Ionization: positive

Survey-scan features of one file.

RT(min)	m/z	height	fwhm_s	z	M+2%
9.06	792.391	1.3e1	8	-	-
9.06	416.634	1.2e1	10	-	-
9.08	223.055	2.4e1	15	-	-
9.08	433.243	1.8e1	6	-	-
9.08	128.958	1.5e1	10	-	-
9.08	179.074	1.0e1	5	-	-
9.08	126.971	8.1e0	6	-	-
9.10	482.111	2.1e1	8	-	-
9.10	114.968	2.0e1	17	-	-
9.10	122.069	2.0e1	9	-	-
9.10	149.031	1.1e1	8	-	-
9.10	293.036	1.1e1	14	-	-
9.10	127.043	8.3e0	8	-	-
9.11	237.011	2.4e1	16	-	-
9.11	476.270	1.8e1	9	-	-
9.11	153.963	1.5e1	11	-	-
9.11	487.242	1.3e1	8	-	-
9.11	295.084	1.3e1	10	-	-
9.11	829.287	9.2e0	8	-	-
9.11	514.069	8.1e0	11	-	-
9.11	609.232	7.1e0	8	-	-
9.13	370.185	1.6e1	15	-	-
9.13	355.610	1.4e1	8	-	-
9.13	251.026	1.4e1	6	-	-
9.13	628.025	9.1e0	8	-	-
9.15	415.147	2.9e1	10	-	-
9.15	471.256	2.6e1	7	-	-
9.15	172.982	2.2e1	8	-	-
9.15	487.115	2.1e1	12	-	-
9.15	589.043	1.8e1	5	-	-
9.15	108.965	1.6e1	14	-	-
9.15	195.002	1.3e1	8	-	-
9.15	102.509	1.2e1	7	-	-
9.15	126.968	1.0e1	8	-	-
9.15	356.618	7.8e0	4	-	-
9.15	119.052	7.2e0	16	-	-
9.15	128.031	7.1e0	7	-	-
9.15	165.990	5.1e0	8	-	-
9.16	515.066	2.4e1	12	-	-
9.16	512.070	1.4e1	15	-	-
9.16	300.865	7.1e0	9	-	-
9.16	109.517	6.5e0	10	-	-
9.18	184.931	1.9e1	11	-	-
9.18	183.932	1.4e1	16	-	-
9.18	293.887	8.1e0	9	-	-
9.18	211.433	6.6e0	11	-	-
9.20	325.046	2.8e1	3	-	-
9.22	250.869	9.1e0	5	-	-
9.22	103.966	7.1e0	13	-	-
9.23	100.962	2.1e1	17	-	-
9.23	181.929	1.7e1	24	-	-
9.23	391.291	1.4e1	13	-	-
9.25	182.968	2.4e1	12	-	-
9.27	154.970	2.9e1	60	-	-
9.27	130.968	1.3e1	15	-	-
9.27	541.697	3.0e0	5	-	-
9.28	114.964	1.7e1	6	-	-
9.28	189.934	1.1e1	10	-	-
9.30	315.260	6.1e0	8	-	-
9.30	113.019	5.1e0	7	-	-
9.32	281.054	9.1e0	12	-	-
9.33	112.958	1.3e1	13	-	-
9.33	102.508	1.2e1	9	-	-
9.33	126.972	9.1e0	19	-	-
9.33	404.213	7.1e0	11	-	-
9.33	100.352	5.2e0	11	-	-
9.35	108.518	1.0e1	15	-	-
9.35	310.173	8.1e0	7	-	-
9.37	391.297	1.2e1	11	-	-
9.37	291.891	1.1e1	6	-	-
9.37	183.968	6.1e0	8	-	-
9.37	179.069	5.1e0	7	-	-
9.39	418.227	1.5e1	11	-	-
9.39	128.956	1.3e1	12	-	-
9.39	124.965	1.1e1	12	-	-
9.40	243.890	2.4e1	55	-	-
9.40	135.972	2.1e1	26	-	-
9.40	109.968	1.1e1	12	-	-
9.40	153.128	9.2e0	30	-	-
9.40	490.302	6.1e0	4	-	-
9.40	101.102	5.4e0	7	-	-
9.42	187.926	2.7e1	16	-	-
9.42	185.989	8.7e0	20	-	-
9.44	144.967	9.8e0	11	-	-
9.44	252.859	8.1e0	9	-	-
9.44	103.968	8.1e0	14	-	-
9.45	101.970	3.0e1	4	-	-
9.45	295.896	1.2e1	7	-	-
9.47	108.520	1.6e1	13	-	-
9.47	101.072	1.2e1	11	-	-
9.47	130.970	9.7e0	11	-	-
9.47	124.963	9.1e0	6	-	-
9.47	293.892	9.1e0	10	-	-
9.49	241.892	1.3e1	9	-	-
9.49	158.008	9.1e0	8	-	-
9.49	128.033	4.1e0	8	-	-
9.51	142.994	2.7e1	16	-	-
9.51	108.965	1.6e1	29	-	-
9.51	244.271	1.3e1	9	-	-
9.51	176.962	1.0e1	9	-	-
